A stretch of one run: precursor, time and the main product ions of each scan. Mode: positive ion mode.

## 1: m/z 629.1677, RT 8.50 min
peak_mz  Abund
341.271  0.13
342.304  0.14
393.043  0.26
449.117  0.10
493.135  0.28
515.001  0.05
570.462  0.04
573.117  1.00
586.383  0.18
593.466  0.05
610.337  0.06
611.338  0.24
612.282  0.07
620.261  0.04

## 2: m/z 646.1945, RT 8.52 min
peak_mz  Abund
509.954  0.04
548.635  0.05
555.255  0.08
573.210  0.05
593.382  0.04
600.400  0.04
611.329  0.27
627.497  0.08
628.563  0.42
629.256  1.00
637.064  0.05

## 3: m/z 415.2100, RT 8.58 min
peak_mz  Abund
91.043  0.03
119.044  1.00
127.025  0.07
133.003  0.07
277.056  0.07
279.082  0.04
295.089  0.24
397.252  0.16
398.268  0.03

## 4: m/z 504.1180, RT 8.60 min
peak_mz  Abund
107.986  0.19
385.222  0.07
411.079  0.27
431.179  0.13
444.111  0.11
447.257  0.05
463.076  0.08
468.411  0.06
469.221  0.36
485.273  0.13
486.260  0.52
487.226  1.00
495.037  0.14
495.928  0.14

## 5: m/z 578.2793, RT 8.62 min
peak_mz  Abund
239.277  0.13
265.253  0.26
419.348  0.14
443.147  0.13
469.329  0.14
491.327  0.16
497.251  0.10
525.432  0.12
533.439  0.10
543.193  0.80
560.345  0.95
561.265  1.00
566.545  0.16
569.494  0.40

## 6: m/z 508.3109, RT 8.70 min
peak_mz  Abund
367.327  0.03
421.323  0.03
452.137  0.04
464.313  0.04
465.201  0.04
473.265  1.00
490.147  0.23
491.222  0.48
499.946  0.05

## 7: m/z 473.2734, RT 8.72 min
peak_mz  Abund
183.076  0.05
201.067  0.40
255.125  0.40
273.128  0.50
327.195  0.08
329.195  0.03
401.227  1.00
443.267  0.04
455.239  0.70

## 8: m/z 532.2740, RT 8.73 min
peak_mz  Abund
413.200  0.06
441.224  0.23
453.285  0.12
459.249  0.09
471.303  0.07
497.287  1.00
504.230  0.03
513.322  0.04
514.398  0.18
515.299  0.98
523.163  0.04
523.951  0.03

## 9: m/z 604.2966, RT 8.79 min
peak_mz  Abund
467.205  0.03
469.271  0.09
485.211  0.10
487.264  0.05
493.259  0.08
513.200  0.55
525.367  0.07
531.161  0.14
543.285  0.07
569.255  1.00
586.224  0.08
587.284  0.46

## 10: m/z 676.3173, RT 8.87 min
peak_mz  Abund
281.164  0.35
419.239  0.44
541.450  0.16
565.271  1.00
585.359  0.13
603.259  0.43
616.570  0.10
630.415  0.09
632.413  0.09
641.320  0.56
657.672  0.15
658.412  0.67
659.336  0.85
676.326  0.13

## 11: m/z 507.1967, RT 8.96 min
peak_mz  Abund
427.184  0.40
472.196  0.14
488.321  0.03
489.451  0.15
490.210  1.00

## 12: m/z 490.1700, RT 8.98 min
peak_mz  Abund
119.025  1.00
133.003  0.29
149.005  0.13
265.055  0.13
340.093  0.15
396.135  0.43
413.124  0.24
427.177  0.29
431.174  0.15
444.193  0.38
455.201  0.17
472.196  0.98
473.227  0.55
481.087  0.13

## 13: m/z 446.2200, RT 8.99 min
peak_mz  Abund
235.073  0.08
335.156  0.04
411.142  0.07
428.330  0.12
429.189  1.00
430.111  0.15

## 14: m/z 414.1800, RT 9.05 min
peak_mz  Abund
209.095  0.20
228.103  0.03
229.084  0.84
396.442  0.08
397.169  1.00

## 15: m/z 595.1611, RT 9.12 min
peak_mz  Abund
413.163  0.07
461.326  0.15
495.198  0.11
502.133  0.87
503.153  0.19
559.329  0.12
560.298  0.20
565.213  0.10
567.169  0.09
576.555  0.26
577.362  1.00
578.312  0.62
583.404  0.09
586.304  0.14

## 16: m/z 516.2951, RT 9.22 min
peak_mz  Abund
375.185  0.07
429.281  0.19
430.212  0.07
459.252  0.14
460.279  0.21
470.234  0.15
473.250  0.07
480.588  0.08
481.237  0.29
497.400  0.23
498.365  1.00
499.222  1.00
504.365  0.09
507.402  0.36

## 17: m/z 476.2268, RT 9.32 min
peak_mz  Abund
119.017  0.11
134.983  0.07
265.117  0.04
339.103  0.04
382.145  0.10
399.148  0.12
420.242  0.06
431.197  0.04
441.180  0.08
458.369  0.10
459.187  1.00

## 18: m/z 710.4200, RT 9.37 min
peak_mz  Abund
511.518  0.07
531.394  0.07
549.286  0.07
585.350  0.17
602.389  0.06
603.339  0.19
620.293  0.08
621.423  0.20
657.405  0.11
674.420  0.11
675.359  0.40
692.406  0.61
693.397  1.00
694.473  0.07

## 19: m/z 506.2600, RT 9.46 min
peak_mz  Abund
453.210  0.04
469.249  0.04
470.263  0.11
471.250  1.00
488.296  0.06
489.255  0.18

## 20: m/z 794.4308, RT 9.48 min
peak_mz  Abund
184.000  0.05
653.628  0.06
687.431  0.12
759.371  1.00
776.386  0.18
777.409  0.23
794.429  0.08

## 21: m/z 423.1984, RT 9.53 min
peak_mz  Abund
201.110  0.09
210.214  0.10
261.194  0.06
267.142  0.05
309.180  0.04
323.143  0.50
349.396  0.04
353.279  0.04
367.135  0.30
377.246  0.06
388.474  0.05
405.287  0.54
406.260  0.49
423.194  1.00

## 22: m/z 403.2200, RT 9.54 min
peak_mz  Abund
129.024  0.04
201.083  0.42
202.078  0.39
203.097  0.41
311.137  0.03
312.143  0.07
313.143  0.19
329.149  0.11
330.170  0.30
331.148  1.00
385.212  0.27
386.082  0.07

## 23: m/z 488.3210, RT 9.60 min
peak_mz  Abund
133.037  0.10
259.075  0.09
289.767  0.07
321.280  0.07
377.241  0.18
386.267  0.12
394.079  0.19
442.165  0.22
445.186  0.25
452.084  0.08
453.345  0.27
470.262  0.80
471.261  1.00
479.262  0.14

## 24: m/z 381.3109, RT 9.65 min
peak_mz  Abund
311.230  0.07
328.259  0.19
329.248  0.14
346.268  0.94
347.238  0.14
363.284  0.73
364.277  1.00

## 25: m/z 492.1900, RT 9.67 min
peak_mz  Abund
297.151  0.04
358.146  0.03
415.241  0.04
431.484  0.07
446.276  0.08
457.239  0.10
474.319  0.24
475.258  0.33
476.065  0.05
483.426  1.00

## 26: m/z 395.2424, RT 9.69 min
peak_mz  Abund
201.049  0.11
221.080  0.65
227.066  0.15
228.049  0.19
235.203  0.08
245.157  0.10
277.167  0.25
281.244  0.09
289.233  0.11
321.195  0.15
339.173  0.27
349.212  0.19
377.199  1.00
378.188  0.25

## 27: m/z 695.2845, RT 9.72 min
peak_mz  Abund
311.351  0.05
425.222  0.03
502.325  0.05
597.541  0.05
614.315  0.05
632.302  0.04
635.398  0.94
649.345  0.03
651.451  0.04
659.733  0.04
660.415  0.21
677.401  0.25
678.431  1.00

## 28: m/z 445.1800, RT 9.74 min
peak_mz  Abund
133.024  0.13
149.007  0.25
279.101  0.56
281.116  0.21
295.150  0.52
325.173  0.12
339.210  0.26
357.211  0.32
401.252  0.12
409.233  0.12
426.357  0.12
427.213  1.00
428.229  0.23
429.108  0.69

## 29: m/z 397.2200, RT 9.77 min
peak_mz  Abund
119.049  0.20
132.984  0.12
173.047  0.11
195.051  0.09
210.157  0.11
226.157  0.27
229.060  0.10
243.153  0.18
291.168  0.10
327.114  0.48
355.163  0.27
361.209  0.14
379.212  1.00
380.224  0.30

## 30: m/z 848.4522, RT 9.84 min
peak_mz  Abund
643.337  0.23
669.327  0.04
687.377  0.04
715.395  0.51
741.353  0.34
759.364  0.60
813.262  0.10
830.554  0.10
831.457  1.00
832.164  0.05

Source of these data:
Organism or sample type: Homo sapiens
Mass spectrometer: LTQ Orbitrap Velos
Preparation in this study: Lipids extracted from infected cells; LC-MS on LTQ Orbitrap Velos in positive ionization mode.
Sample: strain: 2B4; dose: MOI 5; material: cells; method: lipidomics, positive ionization, LTQ Orbitrap Velos; time: 72 h post-infection; treatment: icSARS-CoV infection
Study: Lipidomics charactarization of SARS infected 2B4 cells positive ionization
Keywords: proteomics
MassIVE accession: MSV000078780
